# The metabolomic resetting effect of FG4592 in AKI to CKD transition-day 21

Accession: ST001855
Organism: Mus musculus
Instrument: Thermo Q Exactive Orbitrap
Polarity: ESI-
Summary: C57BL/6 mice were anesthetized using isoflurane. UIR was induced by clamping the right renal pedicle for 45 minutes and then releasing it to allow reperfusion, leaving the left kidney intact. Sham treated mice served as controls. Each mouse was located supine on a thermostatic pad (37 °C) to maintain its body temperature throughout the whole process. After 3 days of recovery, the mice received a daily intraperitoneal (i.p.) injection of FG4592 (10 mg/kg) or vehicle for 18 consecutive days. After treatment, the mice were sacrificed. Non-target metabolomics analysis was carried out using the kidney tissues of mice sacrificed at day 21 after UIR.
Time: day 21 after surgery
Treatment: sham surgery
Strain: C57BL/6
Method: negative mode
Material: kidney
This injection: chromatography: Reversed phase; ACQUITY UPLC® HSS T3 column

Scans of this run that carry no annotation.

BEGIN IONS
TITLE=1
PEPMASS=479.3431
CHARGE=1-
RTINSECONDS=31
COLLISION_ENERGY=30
456.4644 999
200.4077 859
250.7973 807
113.8114 793
81.4815 764
107.3171 764
59.9621 748
51.2278 668
50.6642 665
END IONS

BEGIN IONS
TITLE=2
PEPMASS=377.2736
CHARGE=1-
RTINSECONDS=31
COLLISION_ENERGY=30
92.6747 999
166.7246 220
143.8718 201
200.5313 195
217.9205 182
323.3111 180
123.2061 173
266.4280 171
88.8374 163
90.8210 154
END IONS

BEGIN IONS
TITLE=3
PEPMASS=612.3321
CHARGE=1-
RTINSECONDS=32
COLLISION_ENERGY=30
531.6559 999
361.2107 975
185.1984 929
175.0630 916
152.0615 904
104.0767 878
148.0858 871
210.0842 800
355.3378 775
189.8499 749
END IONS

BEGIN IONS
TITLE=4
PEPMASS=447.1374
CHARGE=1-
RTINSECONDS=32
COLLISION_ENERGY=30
265.2079 999
283.8559 947
54.0667 912
96.9028 891
END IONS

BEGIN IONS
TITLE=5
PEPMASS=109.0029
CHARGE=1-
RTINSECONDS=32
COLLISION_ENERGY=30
100.8152 999
99.4934 971
63.2965 858
65.3212 838
50.4391 829
83.4457 811
57.1300 762
65.6412 719
END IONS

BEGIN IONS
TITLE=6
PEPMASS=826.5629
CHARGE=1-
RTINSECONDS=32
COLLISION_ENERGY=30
280.1180 999
571.4655 977
737.3262 950
337.7771 931
654.0318 923
767.1361 886
82.9542 743
65.9536 688
END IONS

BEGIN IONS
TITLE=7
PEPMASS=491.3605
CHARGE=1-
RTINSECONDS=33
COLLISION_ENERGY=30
92.6737 999
153.5901 291
96.2491 261
193.7985 240
84.9928 240
218.4225 236
82.9520 216
154.6563 215
77.5770 206
68.2880 201
END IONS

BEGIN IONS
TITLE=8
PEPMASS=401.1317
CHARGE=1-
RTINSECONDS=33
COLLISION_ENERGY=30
269.0347 999
82.9526 336
177.1371 95
52.9659 93
END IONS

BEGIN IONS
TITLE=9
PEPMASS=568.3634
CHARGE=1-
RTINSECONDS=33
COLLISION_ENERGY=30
283.2653 999
333.8886 726
174.3946 653
257.5740 627
83.2975 598
283.7472 579
52.8522 473
END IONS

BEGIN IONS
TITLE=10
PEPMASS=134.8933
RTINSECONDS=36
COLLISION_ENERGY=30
134.8934 999
92.0239 130
99.9241 17
107.0345 12
92.0490 10
107.0486 9
END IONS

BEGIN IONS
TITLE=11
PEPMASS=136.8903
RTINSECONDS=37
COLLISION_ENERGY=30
136.8905 999
93.0331 438
93.0443 97
92.0492 37
94.0282 35
99.9240 15
108.0439 13
95.0234 12
END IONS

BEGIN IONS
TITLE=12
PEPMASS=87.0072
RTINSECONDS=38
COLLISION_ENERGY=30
87.0073 999
59.0121 66
82.6824 33
66.2317 29
53.1689 27
74.3114 27
53.6306 26
52.8242 24
END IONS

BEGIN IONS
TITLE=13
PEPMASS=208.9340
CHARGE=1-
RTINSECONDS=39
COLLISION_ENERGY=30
172.9564 999
160.9060 769
181.0711 761
END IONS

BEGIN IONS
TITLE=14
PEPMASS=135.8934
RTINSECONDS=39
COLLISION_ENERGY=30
135.8935 999
92.0239 662
93.0330 582
92.0491 185
93.0443 113
99.9243 86
108.0443 78
107.0485 46
94.0281 25
END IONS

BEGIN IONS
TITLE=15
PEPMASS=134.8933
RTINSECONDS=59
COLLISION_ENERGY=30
134.8934 999
92.0240 200
99.9244 17
107.0349 11
END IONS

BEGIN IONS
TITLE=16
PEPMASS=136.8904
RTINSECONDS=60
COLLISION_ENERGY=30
136.8905 999
93.0331 540
93.0443 133
94.0282 35
92.0490 29
108.0443 17
END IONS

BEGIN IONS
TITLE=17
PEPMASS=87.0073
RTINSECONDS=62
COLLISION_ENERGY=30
87.0074 999
59.0121 56
72.5190 26
81.6686 23
END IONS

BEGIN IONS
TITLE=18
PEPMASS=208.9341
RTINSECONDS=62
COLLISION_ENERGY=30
172.9565 999
181.0346 874
112.0460 859
106.9933 827
148.8734 768
END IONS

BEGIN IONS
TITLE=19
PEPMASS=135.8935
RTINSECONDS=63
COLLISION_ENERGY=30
92.0240 999
135.8936 865
93.0331 585
92.0491 179
93.0444 135
108.0441 86
99.9242 81
65.0127 25
END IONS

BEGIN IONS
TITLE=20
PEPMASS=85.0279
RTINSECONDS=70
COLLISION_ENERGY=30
85.0280 999
84.9497 656
END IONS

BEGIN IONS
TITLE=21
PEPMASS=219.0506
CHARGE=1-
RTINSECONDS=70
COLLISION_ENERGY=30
172.9562 999
96.9590 978
154.9451 899
137.8748 893
88.0386 831
80.9401 750
50.9352 725
161.9763 715
END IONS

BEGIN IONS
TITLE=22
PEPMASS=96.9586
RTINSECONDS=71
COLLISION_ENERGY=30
96.9587 999
79.9560 29
END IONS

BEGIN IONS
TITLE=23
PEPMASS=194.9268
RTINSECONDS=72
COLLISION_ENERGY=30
96.9586 999
END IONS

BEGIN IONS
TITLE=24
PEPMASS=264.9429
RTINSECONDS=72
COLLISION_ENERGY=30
96.9587 999
174.9695 649
94.9793 592
78.9576 456
192.9806 374
166.9739 252
176.9242 66
201.8335 55
88.9863 54
171.1531 52
END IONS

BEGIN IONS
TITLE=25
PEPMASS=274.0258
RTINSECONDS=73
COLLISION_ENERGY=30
159.0096 999
158.0133 420
274.0258 384
115.0023 377
71.0122 33
128.0340 28
146.0448 26
END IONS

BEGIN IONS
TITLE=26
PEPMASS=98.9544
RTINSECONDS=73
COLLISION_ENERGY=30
98.9544 999
81.9516 26
END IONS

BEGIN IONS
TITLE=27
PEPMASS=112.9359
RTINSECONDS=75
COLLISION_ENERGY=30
112.9359 999
68.9942 468
78.9575 161
80.9618 116
79.9559 80
69.0330 56
85.0281 48
END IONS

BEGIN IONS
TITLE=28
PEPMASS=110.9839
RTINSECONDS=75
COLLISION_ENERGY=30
78.9575 999
110.9839 63
END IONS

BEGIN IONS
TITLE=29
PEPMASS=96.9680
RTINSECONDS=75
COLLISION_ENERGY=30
78.9575 999
96.9678 229
END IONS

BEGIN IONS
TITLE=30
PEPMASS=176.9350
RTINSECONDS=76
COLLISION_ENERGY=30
78.9575 999
176.9352 486
158.9244 340
END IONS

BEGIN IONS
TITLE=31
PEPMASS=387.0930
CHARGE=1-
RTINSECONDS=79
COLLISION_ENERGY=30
96.9682 999
271.1056 534
227.1148 193
78.9576 181
132.0290 160
289.1177 144
193.0347 137
173.1036 125
210.0881 115
211.0721 97
END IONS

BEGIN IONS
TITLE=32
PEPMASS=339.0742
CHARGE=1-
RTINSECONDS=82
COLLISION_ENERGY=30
339.0747 999
135.0287 188
161.0253 86
221.0470 59
203.0366 46
75.0072 26
99.0073 23
195.0499 20
191.0358 18
165.0394 16
END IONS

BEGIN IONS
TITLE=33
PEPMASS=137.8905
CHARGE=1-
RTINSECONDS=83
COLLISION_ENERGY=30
137.8905 999
93.0331 122
99.9241 58
93.0442 54
94.0285 30
END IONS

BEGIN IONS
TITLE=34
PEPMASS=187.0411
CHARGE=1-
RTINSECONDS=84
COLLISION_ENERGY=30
187.0413 999
115.0195 199
114.0231 20
71.0123 15
END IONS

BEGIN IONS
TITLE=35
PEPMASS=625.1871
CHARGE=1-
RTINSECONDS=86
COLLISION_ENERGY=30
124.0061 999
249.0222 447
625.1884 227
250.0250 75
251.0189 59
126.0023 54
564.1371 36
END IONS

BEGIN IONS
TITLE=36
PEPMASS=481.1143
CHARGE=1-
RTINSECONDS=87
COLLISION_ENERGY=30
124.0062 999
END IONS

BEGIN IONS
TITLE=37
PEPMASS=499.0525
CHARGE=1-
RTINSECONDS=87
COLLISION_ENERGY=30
124.0061 999
249.0224 99
END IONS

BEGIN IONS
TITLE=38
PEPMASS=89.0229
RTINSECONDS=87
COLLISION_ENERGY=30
89.0229 999
71.0124 25
87.0071 19
END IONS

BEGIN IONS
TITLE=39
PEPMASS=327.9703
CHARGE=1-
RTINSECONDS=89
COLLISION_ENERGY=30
124.0061 999
191.9943 127
118.0496 86
112.9843 75
END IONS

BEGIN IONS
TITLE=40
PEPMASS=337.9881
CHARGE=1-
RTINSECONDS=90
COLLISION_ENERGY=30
118.0497 999
186.0377 399
112.9843 190
186.9384 134
102.9553 99
128.0338 94
128.9580 32
116.0448 22
END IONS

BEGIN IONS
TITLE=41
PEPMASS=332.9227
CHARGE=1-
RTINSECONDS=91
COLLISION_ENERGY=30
112.9843 999
END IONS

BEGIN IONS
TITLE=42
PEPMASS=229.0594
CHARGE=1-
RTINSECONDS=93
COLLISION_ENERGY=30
145.0972 999
161.0922 228
145.0606 62
146.1008 27
87.0018 21
END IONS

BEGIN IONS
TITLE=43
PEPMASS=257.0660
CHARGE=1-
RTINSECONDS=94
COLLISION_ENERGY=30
131.0814 999
173.1036 970
156.0768 101
174.1075 38
132.0850 28
124.0066 27
104.9525 26
89.0231 21
END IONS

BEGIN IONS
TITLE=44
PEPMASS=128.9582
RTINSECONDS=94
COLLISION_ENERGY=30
88.0390 999
85.0278 49
86.0589 35
84.0438 30
END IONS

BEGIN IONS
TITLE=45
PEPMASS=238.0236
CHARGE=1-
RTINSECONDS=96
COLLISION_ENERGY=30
154.0612 999
89.0230 119
155.0652 33
137.0347 26
END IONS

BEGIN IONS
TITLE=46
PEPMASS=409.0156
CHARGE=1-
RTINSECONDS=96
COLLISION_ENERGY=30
173.1035 999
112.9840 307
154.0613 278
130.0605 204
131.0813 199
241.0922 195
157.0352 193
188.0553 177
145.0972 85
88.0387 72
END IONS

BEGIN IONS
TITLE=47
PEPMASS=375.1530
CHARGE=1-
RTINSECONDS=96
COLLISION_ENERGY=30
154.0611 999
155.0652 30
END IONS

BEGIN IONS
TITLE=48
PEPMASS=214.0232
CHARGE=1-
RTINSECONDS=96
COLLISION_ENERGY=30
88.0390 999
130.0611 310
145.0971 115
154.0613 45
89.0423 22
131.0815 22
END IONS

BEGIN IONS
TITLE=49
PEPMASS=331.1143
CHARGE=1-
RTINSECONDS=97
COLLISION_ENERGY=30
154.0612 999
155.0649 30
176.0436 22
END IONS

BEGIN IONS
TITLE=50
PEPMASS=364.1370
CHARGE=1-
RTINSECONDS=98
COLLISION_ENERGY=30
154.0611 999
211.9965 94
319.0466 51
144.0647 48
181.9860 43
112.9840 36
143.0334 33
141.0651 31
173.1043 29
153.8032 28
END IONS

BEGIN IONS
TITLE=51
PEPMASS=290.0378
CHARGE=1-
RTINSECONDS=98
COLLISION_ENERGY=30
154.0613 999
145.0967 485
230.1514 245
229.1192 222
187.1090 81
212.9947 69
250.1643 62
200.0557 61
156.8969 53
148.1392 49
END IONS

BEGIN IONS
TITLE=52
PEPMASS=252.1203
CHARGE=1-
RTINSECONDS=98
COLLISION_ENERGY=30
91.0019 999
96.9684 517
154.0609 314
88.0022 296
84.0440 203
105.0287 164
155.0296 155
56.9924 128
56.0623 128
50.9156 119
END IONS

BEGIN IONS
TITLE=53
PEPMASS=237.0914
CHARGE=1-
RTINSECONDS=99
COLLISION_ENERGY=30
237.0914 999
154.0612 542
116.0336 39
120.0108 37
112.9838 23
END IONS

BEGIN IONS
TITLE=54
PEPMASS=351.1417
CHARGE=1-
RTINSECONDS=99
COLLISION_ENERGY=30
130.0497 999
88.0390 270
154.0616 42
128.0342 37
119.0335 29
101.0229 26
100.0389 22
131.0532 20
END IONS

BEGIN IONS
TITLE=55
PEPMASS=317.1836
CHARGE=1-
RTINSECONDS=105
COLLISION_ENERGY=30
168.0769 999
171.0766 536
145.0972 468
127.0860 191
317.1838 107
125.0168 53
154.0611 49
169.0801 44
169.0076 32
151.0502 30
END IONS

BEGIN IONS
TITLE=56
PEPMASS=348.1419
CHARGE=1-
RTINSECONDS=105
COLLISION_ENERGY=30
168.0770 999
78.9577 303
187.1082 209
96.9684 163
112.0392 66
80.9621 42
98.9729 40
81.8717 35
325.9760 32
61.9972 30
END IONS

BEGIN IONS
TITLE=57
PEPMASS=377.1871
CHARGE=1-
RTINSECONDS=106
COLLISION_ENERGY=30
125.0165 999
98.0057 220
92.6731 200
242.5043 122
174.6878 111
76.1245 110
164.3986 105
138.9068 101
59.8604 95
98.6937 94
END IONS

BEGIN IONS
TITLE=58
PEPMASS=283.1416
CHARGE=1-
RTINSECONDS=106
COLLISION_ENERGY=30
283.1409 999
178.0614 483
154.0611 285
253.0955 276
104.0338 263
222.1232 251
134.0709 217
61.9866 197
END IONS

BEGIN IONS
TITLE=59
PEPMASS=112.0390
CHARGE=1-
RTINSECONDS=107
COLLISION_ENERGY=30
112.0391 999
68.9943 915
66.0335 575
85.0280 80
69.0329 67
83.0124 28
57.0330 21
END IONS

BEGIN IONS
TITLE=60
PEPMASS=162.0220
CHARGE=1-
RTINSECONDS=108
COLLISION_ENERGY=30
162.0187 999
59.0124 788
73.0281 719
85.0281 489
119.0490 291
71.0124 284
101.0229 270
89.0227 243
75.0070 220
118.9910 208
END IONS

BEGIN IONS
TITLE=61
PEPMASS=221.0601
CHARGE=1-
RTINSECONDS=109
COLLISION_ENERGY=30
221.0602 999
154.0608 76
78.9842 68
141.0182 58
59.0122 55
71.0484 44
89.0226 40
54.9233 34
END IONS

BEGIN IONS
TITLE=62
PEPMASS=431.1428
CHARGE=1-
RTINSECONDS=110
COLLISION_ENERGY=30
239.1152 999
168.0773 141
347.0622 79
78.9577 77
144.9077 62
287.1921 61
END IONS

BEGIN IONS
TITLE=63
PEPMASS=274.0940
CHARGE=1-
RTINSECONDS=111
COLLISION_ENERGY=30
89.0230 999
274.0942 694
210.1309 43
93.9725 37
68.9381 34
END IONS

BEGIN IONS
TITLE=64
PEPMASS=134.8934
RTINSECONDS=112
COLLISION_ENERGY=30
134.8935 999
92.0240 447
75.0073 36
107.0348 19
99.9241 13
93.0272 12
END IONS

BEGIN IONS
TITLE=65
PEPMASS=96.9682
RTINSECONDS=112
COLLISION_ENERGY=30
78.9577 999
96.9680 210
END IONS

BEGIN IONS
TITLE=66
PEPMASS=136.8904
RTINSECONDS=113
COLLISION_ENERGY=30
136.8905 999
93.0331 700
93.0442 245
94.0285 62
92.0490 34
108.0440 28
66.0333 22
END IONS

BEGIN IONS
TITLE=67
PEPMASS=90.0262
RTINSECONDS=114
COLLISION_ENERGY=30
90.0263 999
71.0123 299
87.0074 175
59.0123 114
60.9915 56
END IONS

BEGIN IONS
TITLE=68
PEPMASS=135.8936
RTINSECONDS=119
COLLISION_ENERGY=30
92.0239 999
135.8936 778
93.0330 453
93.0442 119
92.0490 102
93.0272 102
108.0441 79
75.0071 64
99.9241 57
65.0130 23
END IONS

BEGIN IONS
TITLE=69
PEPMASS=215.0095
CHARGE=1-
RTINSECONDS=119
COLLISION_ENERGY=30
215.0094 999
173.0919 93
173.1049 24
131.0812 19
59.0123 13
61.9973 11
END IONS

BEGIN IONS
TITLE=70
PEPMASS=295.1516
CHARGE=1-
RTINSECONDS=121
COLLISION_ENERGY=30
234.9650 999
73.0276 859
59.8975 823
52.9767 735
END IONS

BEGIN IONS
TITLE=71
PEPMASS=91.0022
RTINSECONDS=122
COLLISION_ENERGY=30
81.5107 999
76.7820 944
END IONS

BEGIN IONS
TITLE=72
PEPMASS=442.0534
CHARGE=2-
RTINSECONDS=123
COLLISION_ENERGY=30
78.9575 999
74.0055 669
134.0460 244
408.0127 186
718.1116 113
371.0512 64
426.0249 58
96.9681 49
158.9242 40
419.0451 39
END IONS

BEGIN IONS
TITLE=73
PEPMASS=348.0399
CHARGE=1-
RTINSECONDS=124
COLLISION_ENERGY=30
115.9196 999
215.1032 758
200.0016 699
99.9241 564
128.9313 513
116.9272 465
173.0923 239
211.0005 211
268.0290 207
180.0653 176
END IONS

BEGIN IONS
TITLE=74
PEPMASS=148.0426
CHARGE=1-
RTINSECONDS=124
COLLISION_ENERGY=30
148.0427 999
100.0390 454
60.9738 50
120.0651 32
59.0124 25
70.0282 22
72.9917 15
101.0424 12
134.0223 11
75.0073 11
END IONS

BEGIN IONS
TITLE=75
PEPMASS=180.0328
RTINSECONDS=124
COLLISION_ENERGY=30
163.0391 999
119.0489 388
72.0076 278
93.0331 243
164.0425 60
180.0328 45
74.0232 30
106.0411 28
107.0489 23
134.0600 21
END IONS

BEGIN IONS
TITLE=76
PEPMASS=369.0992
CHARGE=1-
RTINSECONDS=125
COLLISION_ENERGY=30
134.0461 999
151.0253 73
86.0233 29
135.0505 26
END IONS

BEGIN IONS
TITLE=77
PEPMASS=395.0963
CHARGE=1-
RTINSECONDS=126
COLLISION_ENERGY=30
151.0251 999
152.0283 27
END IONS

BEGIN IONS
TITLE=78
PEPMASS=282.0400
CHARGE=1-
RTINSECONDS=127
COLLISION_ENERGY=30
243.0623 999
61.9869 632
111.0189 518
200.0562 448
110.0234 315
244.0652 259
201.0600 112
153.0293 104
152.0346 54
112.0217 37
END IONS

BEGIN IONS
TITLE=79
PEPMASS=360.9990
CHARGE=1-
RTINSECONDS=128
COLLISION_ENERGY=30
116.9272 999
99.9243 36
117.9272 26
221.7405 24
287.7971 22
135.0313 22
210.0381 20
268.6985 20
END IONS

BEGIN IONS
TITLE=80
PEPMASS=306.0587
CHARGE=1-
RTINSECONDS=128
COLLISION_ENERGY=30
61.9868 999
END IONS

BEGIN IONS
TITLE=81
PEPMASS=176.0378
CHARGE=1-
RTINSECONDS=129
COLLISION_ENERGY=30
128.0341 999
84.0441 170
146.9601 167
176.0372 128
98.0236 94
74.0234 86
87.0074 64
71.0124 52
129.0377 42
59.0120 27
END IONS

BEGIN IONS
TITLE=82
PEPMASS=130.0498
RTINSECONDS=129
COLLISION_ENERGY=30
88.0387 999
130.0495 924
END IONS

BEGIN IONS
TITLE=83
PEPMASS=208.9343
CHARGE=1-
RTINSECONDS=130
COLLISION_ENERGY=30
172.9570 999
147.8088 946
END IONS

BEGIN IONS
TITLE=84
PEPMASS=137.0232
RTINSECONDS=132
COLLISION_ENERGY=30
93.0331 999
137.0232 424
93.0444 309
94.0284 121
123.0312 67
94.0363 50
92.0490 47
END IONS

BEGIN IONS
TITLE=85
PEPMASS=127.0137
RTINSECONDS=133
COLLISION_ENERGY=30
127.0136 999
82.0284 406
84.0438 335
83.0487 127
85.0280 80
END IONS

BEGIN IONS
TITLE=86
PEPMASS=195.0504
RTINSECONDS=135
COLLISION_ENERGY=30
176.8945 999
177.8932 120
195.0509 93
116.9270 80
129.0179 35
75.0070 33
END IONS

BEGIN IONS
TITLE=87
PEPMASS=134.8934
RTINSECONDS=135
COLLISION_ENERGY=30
134.8935 999
92.0240 612
99.9243 17
107.0349 13
END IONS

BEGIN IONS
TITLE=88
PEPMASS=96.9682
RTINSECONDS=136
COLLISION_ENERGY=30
78.9576 999
96.9679 240
END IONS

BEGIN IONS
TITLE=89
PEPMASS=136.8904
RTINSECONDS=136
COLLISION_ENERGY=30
136.8907 999
93.0332 669
93.0443 173
92.0491 38
108.0442 33
94.0283 26
123.0314 15
END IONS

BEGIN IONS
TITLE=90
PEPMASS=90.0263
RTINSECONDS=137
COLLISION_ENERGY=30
90.0263 999
71.0124 303
87.0074 215
59.0123 159
END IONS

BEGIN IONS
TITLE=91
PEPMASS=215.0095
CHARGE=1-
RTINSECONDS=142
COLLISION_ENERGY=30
215.0097 999
115.9193 13
END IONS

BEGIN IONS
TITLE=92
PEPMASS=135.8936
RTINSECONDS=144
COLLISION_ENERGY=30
92.0240 999
135.8937 381
93.0330 261
93.0272 75
92.0492 68
93.0444 64
108.0440 53
99.9243 42
65.0128 39
END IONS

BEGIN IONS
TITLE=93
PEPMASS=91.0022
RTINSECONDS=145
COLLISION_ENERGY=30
70.6033 999
60.8140 916
50.9553 844
END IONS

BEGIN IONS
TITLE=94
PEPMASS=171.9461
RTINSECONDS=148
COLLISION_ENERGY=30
154.9465 999
115.9195 692
171.9462 608
130.0863 285
99.9246 273
131.0814 243
111.0798 144
74.0230 54
127.0752 45
127.1116 45
END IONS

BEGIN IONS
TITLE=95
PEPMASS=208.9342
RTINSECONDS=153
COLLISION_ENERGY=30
172.9579 999
85.9521 974
69.0523 925
125.8290 919
124.0394 908
66.0332 861
89.0451 782
60.0199 762
END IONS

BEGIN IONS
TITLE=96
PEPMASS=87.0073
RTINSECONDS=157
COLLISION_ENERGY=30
87.0073 999
59.0123 83
59.9838 26
67.0161 21
74.9553 19
END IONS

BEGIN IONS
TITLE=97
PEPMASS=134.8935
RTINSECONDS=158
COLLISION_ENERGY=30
134.8936 999
92.0240 570
99.9243 16
107.0349 16
65.0127 13
END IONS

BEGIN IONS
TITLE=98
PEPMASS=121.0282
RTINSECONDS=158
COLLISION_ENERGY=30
121.0283 999
94.0285 311
66.0332 36
END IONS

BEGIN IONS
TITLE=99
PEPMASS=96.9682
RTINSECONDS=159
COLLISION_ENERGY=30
78.9576 999
96.9683 213
END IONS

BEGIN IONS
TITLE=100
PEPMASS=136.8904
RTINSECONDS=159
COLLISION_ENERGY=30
136.8907 999
93.0332 655
93.0444 206
94.0283 46
108.0443 42
92.0491 36
92.0242 17
END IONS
